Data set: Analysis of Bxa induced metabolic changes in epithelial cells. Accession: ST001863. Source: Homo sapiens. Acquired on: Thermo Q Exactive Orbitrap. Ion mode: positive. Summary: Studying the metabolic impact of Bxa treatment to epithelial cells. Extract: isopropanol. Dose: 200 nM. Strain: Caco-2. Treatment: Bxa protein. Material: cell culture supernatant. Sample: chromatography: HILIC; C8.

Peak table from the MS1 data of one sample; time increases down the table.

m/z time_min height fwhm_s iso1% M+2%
172.956 5.95 1.2e5 1 - -
430.390 5.95 6.7e4 3 25 -
89.507 5.95 6.0e4 3 - -
159.969 5.95 5.4e4 3 - -
131.930 5.95 4.6e4 2 - -
186.222 5.95 3.4e4 19 18 -
174.953 5.95 3.3e4 1 - -
174.957 5.95 1.8e4 2 - -
125.986 5.95 1.7e4 10 - -
288.299 5.95 7.7e4 13 - -
113.964 5.95 6.2e4 3 - -
184.986 5.95 3.8e4 3 - -
236.939 5.95 3.5e4 7 - -
273.160 5.95 2.9e4 3 - -
332.316 5.96 1.1e5 15 25 -
187.999 5.96 3.8e4 7 - -
189.997 5.96 2.1e4 5 - -
496.893 5.96 1.8e4 3 - -
353.937 5.96 1.5e5 5 4 40
225.160 5.96 4.0e4 15 - -
182.081 5.96 2.6e4 3 - -
398.995 5.96 2.3e4 6 - -
230.248 5.97 1.2e5 3 12 -
262.038 5.97 1.1e5 4 10 5
353.223 5.97 6.7e4 3 22 -
277.090 5.97 5.5e4 3 - -
288.124 5.97 4.9e4 3 15 -
331.109 5.97 2.8e4 50 - -
357.968 5.97 2.2e4 5 - -
579.427 5.97 2.1e4 3 - -
296.046 5.97 1.9e4 7 - -
121.966 5.98 1.8e5 16 - -
266.075 5.98 7.2e4 2 8 -
516.131 5.99 4.8e4 3 28 -
316.332 5.99 2.7e4 11 - -
287.889 5.99 2.0e4 3 - -
180.077 5.99 1.4e5 2 - -
284.332 5.99 8.8e4 4 23 -
608.192 5.99 5.3e4 2 21 -
220.069 5.99 2.9e4 4 - -
551.017 5.99 1.9e4 2 - -
402.358 6.00 4.5e4 3 27 -
302.269 6.00 2.8e4 78 - -
765.181 6.00 2.7e4 2 - -
316.311 6.00 2.3e4 4 - -
423.065 6.00 1.9e4 3 - -
370.041 6.00 1.8e4 5 - -
457.090 6.00 8.4e4 3 15 42
615.456 6.00 4.1e4 3 77 -
383.197 6.01 2.7e4 4 - -
316.333 6.01 2.4e4 4 - -
138.066 6.02 1.0e5 4 - -
365.095 6.02 2.8e4 3 - -
260.009 6.02 9.0e4 5 10 45
96.056 6.02 1.8e4 3 - -
339.207 6.03 8.7e4 3 20 -
199.085 6.03 8.5e4 4 7 -
204.087 6.03 3.8e4 2 - -
288.120 6.03 1.9e4 5 - -
388.182 6.04 8.7e4 11 - -
89.507 6.04 5.0e4 1 - -
336.217 6.04 4.9e4 3 22 -
756.147 6.04 1.9e4 6 - -
208.170 6.04 2.2e4 4 - -
353.129 6.04 1.8e4 5 - -
533.156 6.05 2.9e4 9 - -
288.281 6.05 4.9e4 5 - -
360.134 6.05 4.5e4 5 - -
356.116 6.05 2.4e4 8 - -
389.185 6.05 1.7e4 6 - -
396.035 6.07 7.9e4 9 - -
494.812 6.07 6.4e4 1 - -
325.101 6.07 3.2e4 5 - -
202.180 6.07 3.0e4 5 - -
303.884 6.07 2.7e4 1 - -
370.202 6.07 1.8e4 3 - -
325.123 6.07 3.1e4 6 - -
173.453 6.07 2.2e4 13 - -
541.142 6.08 1.8e5 1 40 -
712.200 6.08 1.2e5 1 58 -
433.020 6.08 1.2e5 1 - -
182.985 6.08 9.8e4 1 - -
89.507 6.08 9.6e4 2 - -
99.044 6.08 8.7e4 3 - -
113.964 6.08 8.3e4 1 - -
447.045 6.08 4.6e4 1 - -
775.136 6.08 4.4e4 1 - -
435.018 6.08 3.8e4 4 - -
219.538 6.08 3.2e4 2 - -
365.116 6.08 3.1e4 5 - -
392.041 6.08 2.8e4 2 - -
115.039 6.08 2.7e4 7 - -
154.966 6.08 1.9e4 7 - -
395.048 6.08 1.7e4 3 - -
188.152 6.08 2.1e4 4 - -
272.085 6.08 1.9e4 7 - -
204.087 6.09 1.1e5 3 9 -
221.095 6.09 9.1e4 4 - -
253.071 6.09 5.1e4 7 - -
160.043 6.09 4.6e4 8 8 -
211.060 6.09 2.8e4 5 - -
174.185 6.09 2.4e4 5 - -
122.096 6.10 1.9e5 2 - -
271.081 6.10 1.8e5 6 - -
277.092 6.10 1.5e5 6 - -
347.095 6.10 1.3e5 5 13 -
109.028 6.10 1.2e5 6 6 -
509.148 6.10 9.9e4 5 20 -
504.193 6.10 6.8e4 5 21 -
426.213 6.10 5.2e4 3 32 -
241.071 6.10 4.0e4 7 - -
361.135 6.10 3.4e4 6 - -
90.037 6.10 3.2e4 7 - -
168.065 6.10 2.9e4 6 - -
689.211 6.10 2.8e4 7 39 -
90.038 6.10 2.8e4 7 - -
229.071 6.10 2.7e4 6 - -
487.166 6.10 2.6e4 6 - -
186.076 6.10 2.4e4 7 - -
81.033 6.10 2.0e4 6 - -
684.256 6.10 1.7e4 6 30 -
247.081 6.10 5.7e4 6 12 -
275.993 6.11 5.8e4 5 - -
432.172 6.11 1.8e4 6 - -
739.159 6.11 1.6e5 2 30 -
397.043 6.11 1.4e5 2 - -
433.020 6.11 7.5e4 2 - -
541.644 6.11 6.0e4 2 83 -
738.152 6.11 5.3e4 7 - -
199.101 6.11 4.4e4 7 17 -
775.136 6.11 3.7e4 2 - -
685.240 6.11 3.6e4 6 - -
113.964 6.11 2.9e4 2 - -
438.128 6.11 2.4e4 2 - -
523.187 6.11 2.3e4 6 - -
312.196 6.11 2.0e4 3 - -
777.135 6.11 1.9e4 3 - -
438.047 6.11 1.8e4 14 - -
122.096 6.12 1.8e5 1 - -
99.044 6.12 8.7e4 3 9 -
363.158 6.12 5.5e4 7 - -
181.071 6.12 4.9e4 6 - -
505.177 6.12 3.1e4 6 29 -
353.104 6.12 2.1e4 7 - -
223.060 6.12 2.0e4 5 - -
278.095 6.12 1.9e4 6 - -
637.469 6.12 2.4e4 4 34 -
162.076 6.12 1.8e4 7 - -
233.982 6.13 4.9e4 6 - -
494.812 6.13 4.8e4 2 - -
294.003 6.13 3.8e4 3 - -
576.099 6.13 3.4e4 6 - -
414.046 6.13 2.6e4 6 - -
558.088 6.13 2.4e4 5 - -
325.104 6.13 2.4e4 4 - -
704.213 6.13 1.8e4 7 29 -
432.281 6.14 5.9e4 6 24 -
360.138 6.14 5.7e4 3 - -
365.088 6.14 1.9e4 11 - -
338.139 6.14 1.7e4 3 - -
126.066 6.15 9.7e4 3 - -
365.091 6.15 5.1e4 3 - -
558.307 6.15 3.4e4 3 33 -
203.139 6.15 3.4e4 5 - -
113.047 6.15 1.9e4 2 - -
637.971 6.15 1.8e4 4 - -
258.109 6.15 1.6e5 3 10 -
225.160 6.15 2.8e4 9 - -
485.200 6.16 3.7e4 3 24 -
265.112 6.16 1.7e4 4 - -
592.197 6.17 6.7e4 2 23 -
250.080 6.17 4.6e4 2 - -
341.223 6.17 3.1e4 3 27 -
707.222 6.18 1.6e5 17 30 -
195.036 6.18 2.7e4 15 - -
349.132 6.18 5.4e4 18 12 -
382.083 6.18 3.1e4 9 22 -
91.276 6.18 1.8e4 14 - -
291.116 6.18 1.8e4 3 - -
91.277 6.18 1.7e4 13 - -
303.884 6.19 3.6e4 2 - -
124.087 6.19 1.3e5 5 - -
196.170 6.20 1.8e5 6 - -
375.099 6.20 7.6e4 18 - -
365.119 6.20 6.7e4 6 15 -
331.109 6.20 2.4e4 9 22 -
427.076 6.20 2.2e4 17 - -
623.453 6.20 2.2e4 3 67 -
365.127 6.20 1.7e4 3 - -
318.149 6.21 2.7e4 3 - -
187.144 6.21 2.4e4 3 - -
512.103 6.22 6.7e4 3 15 -
717.215 6.22 2.1e4 10 48 -
367.202 6.22 1.8e4 3 - -
150.058 6.22 3.2e4 4 - -
105.954 6.22 2.3e4 8 - -
233.915 6.22 2.0e4 6 - -
288.300 6.22 1.9e4 4 - -
301.036 6.22 1.9e4 6 - -
369.384 6.23 1.0e5 3 22 -
